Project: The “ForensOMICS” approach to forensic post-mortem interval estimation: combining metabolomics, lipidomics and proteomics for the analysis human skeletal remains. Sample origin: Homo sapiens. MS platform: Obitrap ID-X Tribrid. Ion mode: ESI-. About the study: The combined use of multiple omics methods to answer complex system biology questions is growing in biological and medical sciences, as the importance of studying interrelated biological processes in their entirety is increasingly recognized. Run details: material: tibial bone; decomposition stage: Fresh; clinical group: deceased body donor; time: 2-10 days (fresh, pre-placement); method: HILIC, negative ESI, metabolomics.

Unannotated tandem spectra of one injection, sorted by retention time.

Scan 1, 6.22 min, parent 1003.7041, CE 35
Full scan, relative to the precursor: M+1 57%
big peaks [over 30%] | 935.9282; 563.3359; 330.9418; 233.2609; 206.0621; 154.9569; 142.1629; 130.9977; 127.8573; 107.9336

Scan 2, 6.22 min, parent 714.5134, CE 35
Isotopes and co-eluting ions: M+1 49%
big peaks [over 30%] | 698.8636; 247.1117; 236.8324; 209.9806; 204.7564; 157.8489; 113.1195; 105.0921; 86.9491; 81.0343

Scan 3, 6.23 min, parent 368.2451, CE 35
big peaks [over 30%] | 324.0918; 296.0971; 224.0762
mid-size peaks [10 to 30%] | 295.1749; 199.0452; 188.1145; 183.0505; 156.9978; 123.9704; 115.9088

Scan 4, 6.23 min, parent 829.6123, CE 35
big peaks [over 30%] | 829.6227; 446.2228; 278.7580; 266.7560; 132.0748; 127.9729; 108.9579

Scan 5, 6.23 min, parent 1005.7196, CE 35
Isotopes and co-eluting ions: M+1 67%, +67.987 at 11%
big peaks [over 30%] | 643.5830; 608.1281; 541.3209; 302.1972; 281.2477; 229.8954; 210.1694; 170.0199; 107.0804; 100.9234

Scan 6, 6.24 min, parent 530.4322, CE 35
big peaks [over 30%] | 340.2159; 315.2329; 261.2958; 84.0085
mid-size peaks [10 to 30%] | 134.9331

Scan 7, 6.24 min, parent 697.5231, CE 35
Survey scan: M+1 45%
big peaks [over 30%] | 639.9496; 492.9160; 358.7312; 261.0625; 233.2171; 138.1719; 137.0858

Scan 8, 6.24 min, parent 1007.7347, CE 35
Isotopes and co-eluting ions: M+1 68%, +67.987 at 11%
big peaks [over 30%] | 843.1898; 752.0205; 458.0801; 325.6877; 300.0819; 281.2467; 261.1685; 223.2157; 158.0439; 153.9450

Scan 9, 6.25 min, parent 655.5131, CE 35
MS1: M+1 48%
big peaks [over 30%] | 308.1577; 264.8971; 232.7873; 153.0081; 81.0941

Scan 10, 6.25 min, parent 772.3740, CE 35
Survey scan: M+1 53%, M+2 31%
big peaks [over 30%] | 726.4775; 594.3812; 462.2840; 158.9744; 100.9329
mid-size peaks [10 to 30%] | 768.9817; 526.8596; 489.3248; 375.2379; 115.9199

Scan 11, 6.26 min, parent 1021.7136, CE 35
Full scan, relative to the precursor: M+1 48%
big peaks [over 30%] | 779.5925; 497.8533; 402.2753; 281.2468; 237.8303; 214.9067; 202.2266; 186.8053; 123.9549; 103.0740

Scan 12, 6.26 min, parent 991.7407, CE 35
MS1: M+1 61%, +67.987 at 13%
big peaks [over 30%] | 666.1198; 649.8616; 569.0575; 536.2698; 458.9523; 140.9003; 126.9585

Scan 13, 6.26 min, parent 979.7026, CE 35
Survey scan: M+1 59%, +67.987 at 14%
big peaks [over 30%] | 495.2519; 481.9109; 340.9476; 304.1734; 295.2260; 288.7819; 255.2309; 233.0517; 215.7646; 192.1248

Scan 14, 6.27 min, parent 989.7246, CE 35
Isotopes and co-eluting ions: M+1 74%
big peaks [over 30%] | 475.8008; 400.3022; 354.9209; 291.8046

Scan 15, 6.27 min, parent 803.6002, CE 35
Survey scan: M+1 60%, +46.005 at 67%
big peaks [over 30%] | 803.6005
mid-size peaks [10 to 30%] | 610.4840; 567.3848; 487.1798; 432.8605; 281.2458; 185.1169; 118.9544; 104.9000; 100.9329

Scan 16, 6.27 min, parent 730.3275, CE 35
big peaks [over 30%] | 684.4355; 594.3850; 552.3386; 462.2878
mid-size peaks [10 to 30%] | 375.2390; 158.9754; 115.9204; 100.9337
small peaks [up to 10%] | 447.2767; 200.8276

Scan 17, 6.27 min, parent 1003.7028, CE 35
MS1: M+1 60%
big peaks [over 30%] | 986.6168; 938.6558; 938.4615; 889.0722; 858.8231; 769.4883; 699.3201; 308.0525; 287.9591; 250.1725

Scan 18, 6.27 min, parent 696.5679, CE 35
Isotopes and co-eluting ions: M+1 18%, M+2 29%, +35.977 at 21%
big peaks [over 30%] | 173.4076; 147.3113
mid-size peaks [10 to 30%] | 281.5091; 223.6629; 147.3297; 147.3212; 147.3020; 147.2926; 147.2840; 82.1696

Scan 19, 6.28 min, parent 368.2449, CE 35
big peaks [over 30%] | 324.0917; 296.0973; 224.0759; 199.0446
mid-size peaks [10 to 30%] | 268.0650; 239.0842; 199.0595; 183.0498; 156.9976; 123.9129

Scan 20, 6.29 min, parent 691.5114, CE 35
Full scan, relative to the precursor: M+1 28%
big peaks [over 30%] | 645.5282; 627.5179; 99.0080
small peaks [up to 10%] | 679.4887; 668.9592; 609.5115; 581.3882; 554.0361; 548.9958; 241.8784

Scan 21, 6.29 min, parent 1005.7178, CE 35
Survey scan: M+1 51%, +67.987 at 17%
big peaks [over 30%] | 321.9611; 281.2473; 181.9732; 142.1001; 134.8353; 126.9660; 113.0083

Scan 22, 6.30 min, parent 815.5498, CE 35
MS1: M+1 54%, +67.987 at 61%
big peaks [over 30%] | 799.5945; 687.5431; 617.6493; 313.9050; 274.8857; 270.3026; 223.2083; 185.8560; 112.9849; 97.1023

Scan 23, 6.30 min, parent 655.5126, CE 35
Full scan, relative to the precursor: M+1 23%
big peaks [over 30%] | 628.9781; 553.6663; 440.9764; 311.2762; 181.0852; 176.8096; 133.8489; 112.0930; 105.0697; 94.9539

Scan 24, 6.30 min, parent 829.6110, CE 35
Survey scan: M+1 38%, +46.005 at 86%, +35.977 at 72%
big peaks [over 30%] | 829.6147; 660.1246; 482.9339; 307.0649; 271.7343; 102.9467; 94.9425

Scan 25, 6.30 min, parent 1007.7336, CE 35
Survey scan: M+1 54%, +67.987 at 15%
big peaks [over 30%] | 617.4620; 526.6593; 381.8236; 315.7825; 281.2460; 183.0462; 162.0866; 134.8922; 124.9306; 119.9604

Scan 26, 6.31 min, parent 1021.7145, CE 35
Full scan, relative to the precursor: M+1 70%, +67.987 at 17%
big peaks [over 30%] | 803.0272; 571.6907; 449.7517; 358.2624; 345.2135; 302.0793; 281.2465; 279.8303; 276.9103; 260.0005

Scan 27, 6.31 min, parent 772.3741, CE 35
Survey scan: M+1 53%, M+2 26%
big peaks [over 30%] | 726.4764; 594.3804; 462.2841; 158.9744; 100.9329
mid-size peaks [10 to 30%] | 115.9201
small peaks [up to 10%] | 438.4127; 332.3752; 205.1080; 201.8199

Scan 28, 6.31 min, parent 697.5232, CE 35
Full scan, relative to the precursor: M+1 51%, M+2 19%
big peaks [over 30%] | 684.9485; 663.3851; 567.9317; 480.2968; 297.1967; 168.1010; 167.9273; 161.1103; 135.0323

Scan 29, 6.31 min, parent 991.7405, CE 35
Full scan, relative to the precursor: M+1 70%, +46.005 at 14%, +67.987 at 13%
big peaks [over 30%] | 851.9508; 572.0218; 530.1461; 509.8759; 429.7796; 353.0865; 319.8439; 228.2623; 225.8212; 122.1121

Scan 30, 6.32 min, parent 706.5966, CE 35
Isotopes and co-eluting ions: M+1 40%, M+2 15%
big peaks [over 30%] | 660.5953; 642.5857
mid-size peaks [10 to 30%] | 639.6135; 480.1977; 425.0344; 386.3408; 348.8750; 348.3893; 313.9837; 287.1524

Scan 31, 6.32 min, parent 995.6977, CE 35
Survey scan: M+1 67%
big peaks [over 30%] | 851.0314; 603.9141; 105.0270; 98.9948

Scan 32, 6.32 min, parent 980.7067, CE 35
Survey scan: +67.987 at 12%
big peaks [over 30%] | 433.8796; 384.0608; 374.1680; 368.9027; 352.9466; 312.1335; 284.3311; 220.9900; 175.1745; 152.9099

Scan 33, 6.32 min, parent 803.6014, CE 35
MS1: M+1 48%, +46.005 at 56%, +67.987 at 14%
big peaks [over 30%] | 803.6005
mid-size peaks [10 to 30%] | 702.5139; 541.3764; 313.8108; 279.2322; 255.2316; 185.1171
small peaks [up to 10%] | 315.8888; 306.2256; 251.8959

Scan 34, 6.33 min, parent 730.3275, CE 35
big peaks [over 30%] | 684.4353; 594.3850; 552.3381; 462.2876
mid-size peaks [10 to 30%] | 158.9756; 115.9208; 100.9336
small peaks [up to 10%] | 588.7452; 447.2780; 375.2390

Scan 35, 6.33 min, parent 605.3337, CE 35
big peaks [over 30%] | 158.9746; 115.9200; 100.9330
mid-size peaks [10 to 30%] | 396.2769; 275.7051; 222.1609; 135.1550; 112.9849; 80.8906

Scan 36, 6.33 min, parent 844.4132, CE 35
big peaks [over 30%] | 738.9501; 527.0691; 395.0854; 250.2447; 212.0816; 209.7965; 158.9743; 142.0908; 115.9199; 100.9330

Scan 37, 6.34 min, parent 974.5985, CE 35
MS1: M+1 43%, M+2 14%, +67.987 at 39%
big peaks [over 30%] | 860.6055; 834.8927; 560.9805; 473.7715; 442.2907; 374.3033; 112.9848
mid-size peaks [10 to 30%] | 860.5081; 592.3680; 572.2875

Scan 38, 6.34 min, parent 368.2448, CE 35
big peaks [over 30%] | 324.0918; 296.0967; 224.0759
mid-size peaks [10 to 30%] | 287.8621; 268.0659; 254.2209; 199.0445; 172.8372; 130.9386; 95.0353

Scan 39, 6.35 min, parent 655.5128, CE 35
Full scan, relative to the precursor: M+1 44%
big peaks [over 30%] | 576.2271; 570.3422; 435.8756; 311.8878; 245.2083; 171.8730; 153.0218; 123.9029

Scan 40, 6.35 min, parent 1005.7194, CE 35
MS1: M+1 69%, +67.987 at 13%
big peaks [over 30%] | 944.1724; 565.9543; 552.6935; 281.2471; 235.0773; 180.1900; 144.0007; 122.1115; 102.9855

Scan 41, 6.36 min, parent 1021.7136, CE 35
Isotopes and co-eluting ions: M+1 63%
big peaks [over 30%] | 596.0724; 491.7798; 380.8796; 323.1878; 294.9435; 289.0910; 283.9686; 281.2468; 249.8688; 220.2664

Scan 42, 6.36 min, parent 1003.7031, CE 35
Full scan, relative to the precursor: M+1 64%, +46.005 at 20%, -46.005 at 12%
big peaks [over 30%] | 903.9721; 637.9859; 314.2348; 286.7783; 273.0524; 160.0546; 137.9760; 131.0678; 124.1511

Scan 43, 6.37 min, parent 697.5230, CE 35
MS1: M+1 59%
big peaks [over 30%] | 612.3896; 480.2930; 388.6887; 182.9772; 153.8332; 117.1191

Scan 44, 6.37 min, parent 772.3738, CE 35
big peaks [over 30%] | 726.4791; 594.3811; 462.2844
mid-size peaks [10 to 30%] | 601.5219; 158.9747; 115.9201; 100.9329
small peaks [up to 10%] | 722.2001; 525.8508; 271.2526

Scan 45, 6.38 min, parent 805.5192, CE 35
big peaks [over 30%] | 759.6153; 627.5178
mid-size peaks [10 to 30%] | 102.9561
small peaks [up to 10%] | 525.3799; 411.0277; 255.0615; 246.2133; 187.0966; 178.1618; 125.0963

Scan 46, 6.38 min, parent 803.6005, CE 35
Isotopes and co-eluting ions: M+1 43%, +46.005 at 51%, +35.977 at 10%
big peaks [over 30%] | 803.6005
mid-size peaks [10 to 30%] | 565.3697; 255.2315
small peaks [up to 10%] | 779.7686; 775.6700; 649.5681; 640.3258; 472.5525; 446.4199; 312.2760

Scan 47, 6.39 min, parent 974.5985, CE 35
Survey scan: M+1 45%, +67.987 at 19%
big peaks [over 30%] | 860.6083; 796.0750; 650.6125; 112.9849
mid-size peaks [10 to 30%] | 734.4298; 356.0314; 326.4011; 208.8390; 169.8628; 103.0273

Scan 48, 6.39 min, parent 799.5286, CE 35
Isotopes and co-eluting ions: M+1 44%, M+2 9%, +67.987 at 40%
big peaks [over 30%] | 799.5298; 96.9594
mid-size peaks [10 to 30%] | 513.4748; 511.5659; 505.6783; 447.3839; 96.9690
small peaks [up to 10%] | 228.2886; 202.8151; 123.8744

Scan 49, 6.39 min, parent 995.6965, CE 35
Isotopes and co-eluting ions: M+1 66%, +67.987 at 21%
big peaks [over 30%] | 976.6932; 733.8290; 691.3577; 590.6794; 585.5917; 575.1117; 510.5808; 341.1368; 282.0307; 110.9158

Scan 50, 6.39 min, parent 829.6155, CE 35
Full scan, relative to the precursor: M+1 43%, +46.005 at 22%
big peaks [over 30%] | 829.6157
mid-size peaks [10 to 30%] | 592.4319; 584.8605; 515.2764; 281.2467; 279.2315; 237.1122; 167.1066
small peaks [up to 10%] | 185.1169; 151.0756

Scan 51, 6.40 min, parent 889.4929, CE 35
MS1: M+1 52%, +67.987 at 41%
big peaks [over 30%] | 821.5067; 762.4333; 687.5427
mid-size peaks [10 to 30%] | 835.3184; 762.7124; 462.0639; 440.4701; 261.7384; 231.0756; 186.9284

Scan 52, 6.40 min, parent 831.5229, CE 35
big peaks [over 30%] | 786.4458; 688.5436; 129.9748
mid-size peaks [10 to 30%] | 316.8341; 299.1030; 272.9994; 271.0229; 233.1837; 202.0972; 123.9779

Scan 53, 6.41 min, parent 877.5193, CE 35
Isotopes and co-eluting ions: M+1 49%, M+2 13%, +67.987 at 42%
big peaks [over 30%] | 174.9550; 146.9603
mid-size peaks [10 to 30%] | 831.6525; 741.6028; 699.5574
small peaks [up to 10%] | 702.9207; 647.8027; 626.9924; 609.5123; 118.9658

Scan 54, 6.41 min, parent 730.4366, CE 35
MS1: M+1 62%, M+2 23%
big peaks [over 30%] | 685.4378; 595.3879; 553.3407; 463.2901
mid-size peaks [10 to 30%] | 552.3396; 462.2878
small peaks [up to 10%] | 594.3818; 448.2831; 386.4070; 102.0712

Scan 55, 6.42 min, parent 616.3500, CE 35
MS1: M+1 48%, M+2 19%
big peaks [over 30%] | 571.3472; 481.2975
mid-size peaks [10 to 30%] | 480.2959
small peaks [up to 10%] | 555.3174; 549.9094; 463.2854; 376.2402; 375.2374; 273.2657; 239.7621

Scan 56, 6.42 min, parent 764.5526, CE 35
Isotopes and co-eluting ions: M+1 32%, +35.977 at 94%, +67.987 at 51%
big peaks [over 30%] | 764.5544; 718.5709; 687.5413; 628.5205
mid-size peaks [10 to 30%] | 627.5172
small peaks [up to 10%] | 457.8285; 416.9008; 345.3865; 264.8439; 168.0418

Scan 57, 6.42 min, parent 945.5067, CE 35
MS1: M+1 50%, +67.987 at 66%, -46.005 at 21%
big peaks [over 30%] | 174.9550; 146.9603
mid-size peaks [10 to 30%] | 242.9421
small peaks [up to 10%] | 570.7112; 333.6931; 307.9844; 303.9921; 280.1562; 246.0769; 223.2227

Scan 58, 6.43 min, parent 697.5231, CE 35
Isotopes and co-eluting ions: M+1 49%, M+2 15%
big peaks [over 30%] | 480.2939; 403.0115; 336.7133; 318.0978; 283.2631; 268.9760; 194.2068; 165.1585; 89.0320; 85.0062

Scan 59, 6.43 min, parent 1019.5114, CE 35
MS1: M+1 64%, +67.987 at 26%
big peaks [over 30%] | 248.9587; 112.9848
mid-size peaks [10 to 30%] | 557.7550; 354.4368; 323.3026; 316.9474; 279.0161; 276.9337; 204.0596; 180.9722

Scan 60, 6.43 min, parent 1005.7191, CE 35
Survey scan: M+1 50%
big peaks [over 30%] | 950.2046; 512.4615; 372.7060; 310.8162; 281.2478; 280.1295; 234.9089; 220.7840; 188.1861; 132.9006
